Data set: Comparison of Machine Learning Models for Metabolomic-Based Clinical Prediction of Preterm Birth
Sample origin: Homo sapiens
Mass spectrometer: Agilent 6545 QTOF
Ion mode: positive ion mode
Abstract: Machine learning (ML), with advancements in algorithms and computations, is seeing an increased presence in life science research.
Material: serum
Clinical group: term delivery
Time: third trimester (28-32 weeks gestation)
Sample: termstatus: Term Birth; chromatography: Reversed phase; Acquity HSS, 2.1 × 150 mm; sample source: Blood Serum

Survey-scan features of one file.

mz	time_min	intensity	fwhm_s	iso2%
339.095	1.79	1.1e3	5	-
217.038	1.79	9.7e2	7	-
130.047	1.79	9.1e2	5	-
113.963	1.79	5.3e3	55	-
247.048	1.79	2.9e3	4	-
395.058	1.79	2.3e3	4	-
219.053	1.79	1.8e3	5	-
109.023	1.79	1.7e3	6	-
56.964	1.79	1.6e3	6	-
107.541	1.79	1.1e3	5	-
87.028	1.79	1.1e3	5	-
190.107	1.80	2.4e3	8	-
166.017	1.80	2.3e3	6	-
258.118	1.80	2.1e3	6	-
225.121	1.80	8.8e2	12	-
69.515	1.80	8.2e2	6	-
155.050	1.81	9.1e2	7	-
193.997	1.81	2.0e3	35	-
169.058	1.81	1.1e3	4	-
216.124	1.82	1.3e3	9	-
419.118	1.82	8.2e2	4	-
293.090	1.83	5.9e3	5	-
299.107	1.83	1.9e3	6	-
303.035	1.83	1.1e3	11	-
170.071	1.84	1.9e3	4	-
141.049	1.85	3.0e3	6	-
252.038	1.85	2.3e3	6	-
89.059	1.85	1.6e3	7	-
189.051	1.86	2.8e3	7	-
95.527	1.86	8.6e2	7	-
168.122	1.87	2.2e3	7	-
297.091	1.88	9.8e2	5	-
209.091	1.90	8.5e2	6	-
143.067	1.90	4.3e3	6	-
284.112	1.90	3.1e3	12	-
137.998	1.90	1.3e3	6	-
119.089	1.90	1.0e3	11	-
176.127	1.90	9.4e2	7	-
255.083	1.91	1.6e3	11	-
116.016	1.92	6.4e3	6	-
259.078	1.92	5.1e3	6	-
157.046	1.92	1.3e3	5	-
124.544	1.92	1.1e3	10	-
293.146	1.93	2.3e3	5	-
220.100	1.93	1.2e3	7	-
303.103	1.93	1.1e3	19	-
149.037	1.93	1.1e3	5	-
196.094	1.93	1.0e3	6	-
223.105	1.94	5.5e3	7	-
275.109	1.94	3.7e3	8	-
210.073	1.94	2.2e3	6	-
171.020	1.95	5.0e3	6	-
184.058	1.95	1.7e3	6	-
100.075	1.95	2.9e3	10	-
202.107	1.95	2.1e3	6	-
90.091	1.97	2.3e3	9	-
181.058	1.97	4.3e3	6	-
184.094	1.97	2.1e3	12	-
159.076	1.97	1.9e3	7	-
113.523	1.97	1.7e3	7	-
93.010	1.97	8.2e2	8	-
277.058	1.98	1.1e3	7	-
343.171	1.98	1.0e3	6	-
167.031	1.98	5.4e3	7	-
139.033	1.98	3.0e3	7	-
167.056	1.99	3.4e3	6	-
273.093	1.99	1.7e3	12	-
162.058	2.00	1.6e3	5	-
145.034	2.00	1.5e3	8	-
235.136	2.00	1.5e3	14	-
167.002	2.00	9.4e2	8	-
154.083	2.00	4.5e3	6	-
172.133	2.01	3.9e3	6	-
211.093	2.01	8.2e2	7	-
182.078	2.02	3.6e3	6	-
223.082	2.02	1.5e3	7	-
247.072	2.02	1.0e3	8	-
418.191	2.03	4.4e3	6	-
183.062	2.03	1.9e3	7	-
190.143	2.03	8.7e2	9	-
160.097	2.04	1.4e3	5	-
185.040	2.04	9.9e2	8	-
159.529	2.04	1.2e3	6	-
253.117	2.05	4.3e3	6	-
262.127	2.05	1.7e3	17	-
88.076	2.05	8.8e2	9	-
239.077	2.05	4.1e3	7	-
162.091	2.05	1.7e3	16	-
83.085	2.06	2.4e3	5	-
261.058	2.07	1.2e3	7	-
188.128	2.10	1.4e3	10	-
272.134	2.12	2.5e3	6	-
158.027	2.12	1.2e3	5	-
180.062	2.12	9.6e2	9	-
141.958	2.13	4.9e3	83	-
252.122	2.13	1.1e3	9	-
159.065	2.13	1.3e3	7	-
97.969	2.13	1.1e3	58	-
122.096	2.14	2.1e3	11	-
198.073	2.14	2.1e3	8	-
187.093	2.15	1.5e3	7	-
156.063	2.16	2.7e3	6	-
216.047	2.16	1.1e3	6	-
197.078	2.17	9.0e2	26	-
191.079	2.18	1.4e3	8	-
168.062	2.18	6.1e3	7	-
210.073	2.18	1.9e3	9	-
61.007	2.18	1.0e3	39	-
289.124	2.19	2.1e3	9	-
101.059	2.19	2.1e3	6	-
227.052	2.20	3.2e3	7	-
166.047	2.20	1.4e3	12	-
247.048	2.23	4.2e3	7	-
277.065	2.23	2.4e3	6	-
98.518	2.23	2.3e3	7	-
240.083	2.23	1.4e3	9	-
124.028	2.23	6.6e3	7	-
99.044	2.23	6.2e3	6	-
299.047	2.23	3.1e3	5	-
212.000	2.23	1.4e3	6	-
267.132	2.23	9.1e2	8	-
139.036	2.24	4.8e3	8	-
167.056	2.24	4.0e3	7	-
136.028	2.24	1.7e3	6	-
157.047	2.25	5.5e3	7	-
186.074	2.25	8.5e2	7	-
137.060	2.25	8.2e2	6	-
171.062	2.26	5.9e3	21	-
204.123	2.27	4.1e3	6	-
146.063	2.28	2.1e3	9	-
158.117	2.29	9.0e2	7	-
214.076	2.29	9.9e2	10	-
247.128	2.30	1.3e3	7	-
90.507	2.30	1.2e3	38	-
143.067	2.31	6.5e3	5	-
182.985	2.32	1.1e3	82	-
152.069	2.33	2.0e3	14	-
214.117	2.35	8.8e2	7	-
156.063	2.36	3.9e3	6	-
127.038	2.37	1.2e3	7	-
68.993	2.38	4.4e3	57	-
89.507	2.39	6.0e3	55	-
149.020	2.39	2.4e3	8	-
142.938	2.39	9.9e2	43	-
228.969	2.40	1.0e3	26	-
242.099	2.41	1.2e3	11	-
157.096	2.42	5.7e3	5	-
111.091	2.42	3.4e3	5	-
211.094	2.42	8.4e2	10	-
188.127	2.43	1.7e3	12	-
177.948	2.44	8.2e2	40	-
203.146	2.44	8.1e2	7	-
104.008	2.45	9.5e2	134	-
195.082	2.46	3.1e3	17	-
192.065	2.46	1.5e3	7	-
224.125	2.46	1.0e3	10	-
94.065	2.47	8.4e2	8	-
136.075	2.47	1.3e3	6	-
219.083	2.47	1.0e3	8	-
229.104	2.47	9.2e2	12	-
163.033	2.48	3.0e3	5	-
216.123	2.48	9.9e2	6	-
187.094	2.49	5.6e3	7	-
305.084	2.49	1.3e3	9	-
223.082	2.49	9.7e2	9	-
215.052	2.50	1.3e3	13	-
275.109	2.51	3.3e3	12	-
221.125	2.52	2.3e3	5	-
90.028	2.52	1.2e3	6	-
256.115	2.52	9.6e2	12	-
226.105	2.52	9.5e2	6	-
265.153	2.53	2.8e3	6	-
184.027	2.53	1.1e3	7	-
199.144	2.53	1.3e3	4	-
188.068	2.55	5.9e3	6	-
172.096	2.55	1.9e3	7	-
148.075	2.55	8.1e2	7	-
283.164	2.55	1.8e3	6	-
105.044	2.55	8.8e2	7	-
77.038	2.56	4.9e3	7	-
243.083	2.56	4.1e3	9	-
102.046	2.56	2.8e3	7	-
93.070	2.56	2.6e3	7	-
118.065	2.56	2.0e3	7	-
250.038	2.56	1.4e3	7	-
91.054	2.56	6.3e3	7	-
119.073	2.56	1.9e3	6	-
167.067	2.56	1.5e3	14	-
225.123	2.57	1.2e3	13	-
282.118	2.57	3.8e3	4	-
210.049	2.57	3.3e3	7	-
105.070	2.57	1.6e3	7	-
124.064	2.60	1.1e3	4	-
118.046	2.60	2.3e3	6	-
87.080	2.60	2.0e3	6	-
189.043	2.61	4.9e3	5	-
175.107	2.61	3.6e3	9	-
216.084	2.61	1.9e3	8	-
310.127	2.61	1.3e3	16	-
328.138	2.62	3.6e3	18	-
185.078	2.62	6.6e3	11	-
92.535	2.62	2.0e3	5	-
211.057	2.63	1.2e3	14	-
187.057	2.65	8.2e2	10	-
203.052	2.66	3.1e3	7	-
173.080	2.68	3.5e3	10	-
159.065	2.68	1.3e3	7	-
114.091	2.70	2.4e3	7	-
204.123	2.71	6.4e3	5	-
239.077	2.71	1.6e3	6	-
285.177	2.71	1.5e3	5	-
90.091	2.71	3.4e3	8	-
261.059	2.72	3.1e3	6	-
125.071	2.73	5.7e3	6	-
192.063	2.74	6.2e3	7	-
158.003	2.74	1.8e3	96	-
180.101	2.75	1.6e3	6	-
193.046	2.76	8.8e2	6	-
231.083	2.77	2.8e3	10	-
186.073	2.77	2.0e3	6	-
233.099	2.77	1.4e3	18	-
187.094	2.78	1.8e3	5	-
181.094	2.78	1.6e3	15	-
132.003	2.78	5.2e3	165	-
120.531	2.78	1.1e3	5	-
261.120	2.79	2.0e3	14	-
125.059	2.79	1.2e3	2	-
326.242	2.79	8.5e2	6	-
205.044	2.80	2.7e3	6	-
240.122	2.80	1.1e3	13	-
165.052	2.81	8.2e2	12	-
224.126	2.82	2.6e3	5	-
169.083	2.82	9.6e2	9	-
164.068	2.83	2.1e3	6	-
155.118	2.83	1.2e3	4	-
184.040	2.83	6.6e3	7	-
185.042	2.83	2.8e3	6	-
230.079	2.84	2.7e3	6	-
334.172	2.84	1.7e3	5	-
226.105	2.84	1.0e3	9	-
307.161	2.84	9.8e2	6	-
144.101	2.84	9.4e2	7	-
216.123	2.84	4.4e3	4	-
321.141	2.85	2.4e3	6	-
299.159	2.85	1.2e3	5	-
240.083	2.85	1.0e3	8	-
147.053	2.86	5.8e3	7	-
84.960	2.86	2.8e3	122	-
320.157	2.86	2.7e3	5	-
218.174	2.86	1.6e3	3	-
123.091	2.86	1.4e3	36	-
171.062	2.87	3.8e3	5	-
182.078	2.87	2.1e3	6	-
284.111	2.87	9.6e2	6	-
215.088	2.88	3.3e3	4	-
167.067	2.88	3.2e3	5	-
208.095	2.88	1.6e3	7	-
224.090	2.88	1.5e3	8	-
197.078	2.89	4.3e3	5	-
201.073	2.89	3.6e3	5	-
211.093	2.89	2.3e3	5	-
130.065	2.89	8.4e2	8	-
125.986	2.90	4.6e3	166	-
228.084	2.90	1.2e3	4	-
155.068	2.90	8.4e2	12	-
200.071	2.90	2.2e3	4	-
289.124	2.90	1.2e3	5	-
170.079	2.90	1.2e3	5	-
133.099	2.90	1.1e3	4	-
156.102	2.90	9.3e2	5	-
122.964	2.91	1.5e3	158	-
302.146	2.91	1.4e3	5	-
255.083	2.92	1.8e3	8	-
212.128	2.92	1.4e3	10	-
319.138	2.92	1.0e3	5	-
122.096	2.92	9.1e2	24	-
311.123	2.92	8.4e2	5	-
259.074	2.93	1.5e3	5	-
184.169	2.93	1.7e3	4	-
164.068	2.95	2.2e3	7	-
172.133	2.95	9.8e2	5	-
219.053	2.95	1.5e3	4	-
233.077	2.96	2.9e3	4	-
212.148	2.96	1.6e3	5	-
296.064	2.96	1.5e3	4	-
125.024	2.97	9.3e2	4	-
117.540	2.97	1.7e3	5	-
116.070	2.97	1.4e3	7	-
181.047	2.98	1.4e3	8	-
188.031	2.99	3.1e3	5	-
149.023	2.99	8.5e2	5	-
220.115	2.99	2.4e3	5	-
138.053	2.99	1.4e3	7	-
379.710	3.00	2.7e3	3	-
242.099	3.00	2.5e3	6	-
244.128	3.00	9.5e2	4	-
228.120	3.00	2.1e3	4	-
273.093	3.00	1.1e3	9	-
138.091	3.01	1.1e3	3	-
121.520	3.02	1.5e3	4	-
101.007	3.02	1.4e3	4	-
437.310	3.02	1.2e3	4	-
180.063	3.03	3.1e3	17	-
147.030	3.03	1.9e3	46	-
223.106	3.03	9.0e2	4	-
195.063	3.03	1.6e3	6	-
214.143	3.03	1.2e3	5	-
249.064	3.03	1.1e3	5	-
146.117	3.03	1.1e3	4	-
203.088	3.04	1.3e3	5	-
232.154	3.05	7.0e3	4	-
192.062	3.05	1.5e3	5	-
289.125	3.05	1.5e3	5	-
305.119	3.05	1.0e3	5	-
168.063	3.06	5.9e3	5	-
167.067	3.06	2.4e3	5	-
110.060	3.06	1.0e3	9	-
201.073	3.06	3.5e3	7	-
395.177	3.06	9.0e2	4	-
170.117	3.07	3.1e3	4	-
238.107	3.07	2.7e3	4	-
257.148	3.07	1.7e3	4	-
253.066	3.07	1.4e3	5	-
254.136	3.07	9.2e2	4	-
171.099	3.08	6.6e3	4	-
257.098	3.08	6.2e3	5	-
176.073	3.08	4.2e3	5	-
254.099	3.08	9.8e2	8	-
387.087	3.08	3.3e3	3	-
207.023	3.08	2.2e3	10	-
334.111	3.08	2.1e3	3	-
170.081	3.08	1.9e3	10	-
193.045	3.08	1.8e3	4	-
223.055	3.08	1.6e3	3	-
190.047	3.08	8.6e2	4	-
265.023	3.09	3.5e3	4	-
343.097	3.09	3.5e3	3	-
163.034	3.09	2.3e3	4	-
138.513	3.09	2.2e3	4	-
90.976	3.09	2.1e3	4	-
138.066	3.09	1.5e3	4	-
131.028	3.09	1.4e3	4	-
373.107	3.09	1.4e3	3	-
405.098	3.09	1.2e3	3	-
311.065	3.09	1.1e3	4	-
410.103	3.09	1.1e3	2	-
220.558	3.09	1.0e3	3	-
163.061	3.09	9.8e2	4	-
280.995	3.09	8.9e2	5	-
288.031	3.09	7.1e3	3	-
110.013	3.09	7.0e3	4	-
451.104	3.09	5.7e3	3	-
261.012	3.09	4.9e3	3	29
225.035	3.09	4.9e3	3	-
279.130	3.09	4.6e3	5	-
339.027	3.09	4.4e3	3	-
156.037	3.09	4.3e3	4	-
200.045	3.09	4.1e3	3	-
107.967	3.09	3.6e3	3	-
203.053	3.09	3.4e3	3	-
337.172	3.09	2.8e3	5	-
387.124	3.09	2.6e3	3	-
227.052	3.09	1.6e3	4	-
159.026	3.09	1.4e3	4	-
207.061	3.09	1.1e3	3	-
441.075	3.09	1.1e3	3	-
230.039	3.09	1.1e3	3	-
80.947	3.09	1.1e3	3	-
383.116	3.09	1.0e3	2	-
119.018	3.09	8.5e2	4	-
239.088	3.10	2.1e3	4	-
293.146	3.10	1.8e3	3	-
276.143	3.10	1.1e3	4	-
229.068	3.10	6.5e3	6	-
169.097	3.11	3.3e3	4	-
184.094	3.11	1.9e3	6	-
303.140	3.11	1.2e3	4	-
140.068	3.11	6.4e3	7	-
144.101	3.11	1.4e3	6	-
387.198	3.11	8.7e2	6	-
230.114	3.12	5.4e3	3	-
261.120	3.12	4.5e3	14	-
208.133	3.12	3.9e3	4	-
357.076	3.12	2.2e3	3	-
186.112	3.12	1.1e3	4	-
201.109	3.13	2.1e3	4	-
194.117	3.13	8.2e2	16	-
133.051	3.14	8.6e2	5	-
282.130	3.14	8.8e2	5	-
319.162	3.15	4.7e3	14	-
251.055	3.15	1.8e3	3	-
87.028	3.15	1.6e3	6	-
200.127	3.15	1.0e3	4	-
219.053	3.15	5.5e3	4	-
319.135	3.15	1.5e3	6	-
212.092	3.15	1.0e3	14	-
224.089	3.16	2.7e3	7	-
204.159	3.16	1.9e3	3	-
107.541	3.16	1.4e3	4	-
224.127	3.16	8.7e2	5	-
